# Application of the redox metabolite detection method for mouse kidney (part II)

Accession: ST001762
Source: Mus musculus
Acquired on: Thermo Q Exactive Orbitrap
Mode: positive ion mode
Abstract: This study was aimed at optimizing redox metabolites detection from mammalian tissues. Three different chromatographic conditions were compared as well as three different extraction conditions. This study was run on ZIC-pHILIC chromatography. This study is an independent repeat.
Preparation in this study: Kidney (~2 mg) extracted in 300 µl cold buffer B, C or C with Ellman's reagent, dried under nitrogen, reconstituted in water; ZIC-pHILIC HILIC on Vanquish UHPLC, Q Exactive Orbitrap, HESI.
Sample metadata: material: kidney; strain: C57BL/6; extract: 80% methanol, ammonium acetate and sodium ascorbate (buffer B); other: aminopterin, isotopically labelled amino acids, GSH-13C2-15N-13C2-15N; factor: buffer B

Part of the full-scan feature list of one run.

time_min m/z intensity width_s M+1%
9.98 158.118 4.5e4 15 -
9.98 111.117 4.4e4 31 -
9.98 332.005 4.3e4 48 -
9.98 223.064 4.0e4 14 -
10.00 468.017 2.0e5 17 -
10.00 178.071 1.9e5 15 -
10.00 253.008 1.6e5 12 -
10.00 310.113 1.3e5 9 -
10.00 358.123 1.3e5 13 -
10.00 260.074 1.2e5 15 -
10.00 450.006 1.0e5 15 -
10.00 297.034 9.4e4 10 -
10.00 238.967 8.4e4 14 -
10.00 243.109 8.2e4 10 -
10.00 296.160 7.4e4 12 -
10.00 302.064 7.3e4 14 -
10.00 336.140 7.3e4 13 -
10.00 239.149 5.0e4 16 -
10.00 115.095 4.8e4 16 -
10.00 170.129 4.6e4 16 -
10.04 335.064 3.6e5 14 16
10.04 275.052 3.5e5 15 -
10.04 275.160 1.8e5 15 -
10.04 360.150 1.7e5 27 -
10.04 504.180 1.1e5 12 -
10.04 287.135 8.5e4 21 -
10.04 164.055 8.3e4 14 -
10.04 491.033 7.8e4 12 -
10.04 238.092 7.5e4 15 -
10.04 506.014 6.3e4 10 -
10.04 284.053 5.6e4 12 -
10.04 302.182 5.3e4 10 -
10.04 274.990 5.0e4 7 -
10.04 457.170 4.5e4 15 -
10.04 178.036 4.5e4 22 -
10.04 125.096 4.3e4 26 -
10.04 109.101 3.7e4 12 -
10.07 246.156 3.0e5 21 -
10.07 472.002 1.5e5 15 -
10.07 339.070 6.6e4 12 -
10.07 337.079 5.2e4 15 -
10.07 174.992 4.5e4 10 -
10.07 230.140 4.2e4 12 -
10.07 371.101 3.4e4 9 -
10.11 245.113 3.8e5 13 -
10.11 347.025 3.3e5 15 -
10.11 249.063 2.0e5 17 -
10.11 348.213 2.0e5 15 -
10.11 281.149 1.7e5 15 -
10.11 369.007 1.4e5 15 -
10.11 322.066 1.3e5 15 -
10.11 162.998 1.0e5 9 -
10.11 184.980 9.6e4 15 -
10.11 202.107 9.5e4 13 -
10.11 336.008 8.5e4 19 -
10.11 216.098 8.0e4 15 -
10.11 97.029 5.8e4 13 -
10.11 167.154 5.8e4 65 -
10.11 288.155 5.5e4 13 -
10.11 260.124 5.3e4 16 -
10.11 545.461 4.9e4 24 -
10.11 127.112 4.3e4 9 -
10.11 229.236 3.4e4 22 -
10.15 320.034 4.0e5 17 -
10.15 652.054 2.5e5 15 -
10.15 270.100 2.5e5 15 -
10.15 212.043 2.4e5 13 -
10.15 227.064 2.2e5 15 -
10.15 314.075 1.4e5 15 -
10.15 138.055 1.1e5 17 -
10.15 332.138 6.9e4 15 -
10.15 292.082 6.8e4 15 -
10.15 646.037 5.4e4 11 -
10.15 243.038 5.3e4 9 -
10.15 198.113 4.5e4 11 -
10.15 130.086 3.9e4 9 -
10.15 248.160 3.4e4 13 -
10.18 273.119 4.0e5 13 -
10.18 511.097 3.5e5 15 18
10.18 176.067 2.9e5 15 -
10.18 245.061 2.4e5 13 -
10.18 112.051 9.5e4 13 -
10.18 533.079 7.5e4 15 -
10.18 320.083 6.5e4 9 -
10.18 405.010 5.8e4 15 -
10.18 674.034 5.7e4 15 -
10.18 428.177 5.2e4 11 -
10.18 121.966 5.1e4 31 -
10.18 625.116 4.7e4 11 -
10.18 261.155 4.2e4 13 -
10.18 420.164 4.2e4 13 -
10.18 342.214 3.8e4 9 -
10.18 226.159 3.5e4 9 -
10.22 357.123 3.5e5 20 -
10.22 214.969 1.2e5 13 -
10.22 171.005 8.7e4 11 -
10.22 381.079 7.9e4 40 -
10.22 615.155 5.6e4 11 -
10.22 74.098 4.9e4 11 -
10.22 330.202 4.7e4 11 -
10.22 192.987 4.5e4 9 -
10.22 324.059 4.2e4 9 -
10.26 319.125 4.1e5 13 -
10.26 146.980 3.6e5 234 -
10.26 341.107 3.3e5 15 11
10.26 450.158 2.9e5 15 16
10.26 250.051 2.7e5 26 -
10.26 527.159 1.7e5 28 -
10.26 188.053 1.4e5 22 -
10.26 191.066 1.3e5 17 -
10.26 353.112 1.3e5 13 -
10.26 213.048 1.1e5 20 -
10.26 303.166 9.9e4 17 -
10.26 282.118 8.8e4 15 -
10.26 304.100 7.0e4 15 -
10.26 210.035 6.8e4 13 -
10.26 260.053 6.0e4 11 -
10.26 100.024 5.5e4 44 -
10.26 217.191 4.7e4 13 -
10.26 185.154 4.6e4 20 -
10.26 153.127 4.3e4 22 -
10.26 139.075 3.6e4 9 -
10.29 255.064 3.5e5 15 -
10.29 126.103 2.4e5 28 -
10.29 244.093 1.5e5 17 -
10.29 162.929 1.5e5 22 -
10.29 231.097 1.1e5 15 -
10.29 277.046 1.0e5 13 -
10.29 367.121 7.5e4 17 -
10.29 451.240 6.9e4 17 -
10.29 245.074 6.7e4 13 -
10.29 299.028 5.7e4 9 -
10.29 106.086 5.2e4 31 -
10.29 234.918 5.2e4 15 -
10.29 476.199 5.0e4 26 -
10.29 316.188 4.8e4 20 -
10.29 117.102 4.3e4 15 -
10.29 225.196 4.1e4 20 -
10.29 457.158 4.1e4 13 -
10.29 202.069 4.0e4 17 -
10.29 400.888 3.6e4 9 -
10.29 156.138 3.5e4 17 -
10.29 156.102 3.3e4 9 -
10.33 261.144 3.3e5 20 -
10.33 202.922 1.1e5 20 -
10.33 439.142 8.6e4 15 -
10.33 96.957 8.1e4 24 -
10.33 186.944 7.3e4 15 -
10.33 322.910 6.9e4 17 -
10.33 136.950 6.5e4 20 -
10.33 203.053 6.4e4 15 -
10.33 244.933 5.1e4 9 -
10.33 317.149 5.1e4 33 -
10.33 300.167 4.6e4 15 -
10.33 396.916 4.2e4 11 -
10.33 371.229 4.1e4 13 -
10.33 140.959 4.0e4 9 -
10.33 156.150 4.0e4 33 -
10.33 314.147 4.0e4 13 -
10.33 206.067 3.8e4 11 -
10.33 212.164 3.8e4 11 -
10.36 300.192 3.4e5 15 14
10.36 175.083 1.8e5 17 -
10.36 415.000 9.4e4 11 -
10.36 144.927 9.0e4 26 -
10.36 427.032 6.2e4 13 -
10.36 168.946 6.1e4 17 -
10.36 324.192 5.1e4 11 -
10.36 120.972 5.0e4 17 -
10.36 241.118 4.7e4 9 -
10.36 122.006 4.3e4 17 -
10.36 221.153 4.0e4 26 -
10.36 180.102 3.8e4 9 -
10.40 393.018 3.5e5 13 -
10.40 261.121 8.7e4 39 -
10.40 141.051 8.5e4 63 -
10.40 244.964 7.0e4 11 -
10.40 449.014 6.7e4 13 -
10.40 284.995 6.6e4 11 -
10.40 239.149 6.6e4 33 -
10.40 387.011 6.4e4 11 -
10.40 231.026 5.9e4 15 -
10.40 244.191 4.2e4 24 -
10.40 265.009 3.9e4 13 -
10.40 277.180 3.7e4 15 -
10.40 183.169 3.6e4 26 -
10.40 265.180 3.6e4 17 -
10.44 290.084 2.1e5 15 -
10.44 222.982 1.3e5 13 -
10.44 271.027 1.0e5 11 -
10.44 150.998 1.0e5 15 -
10.44 162.113 5.6e4 15 -
10.44 203.223 5.4e4 24 -
10.44 298.176 4.7e4 9 -
10.44 274.990 4.5e4 11 -
10.44 130.086 3.7e4 13 -
10.47 285.156 3.8e5 13 -
10.47 283.140 3.7e5 13 -
10.47 490.074 2.9e5 11 -
10.47 249.045 2.8e5 17 -
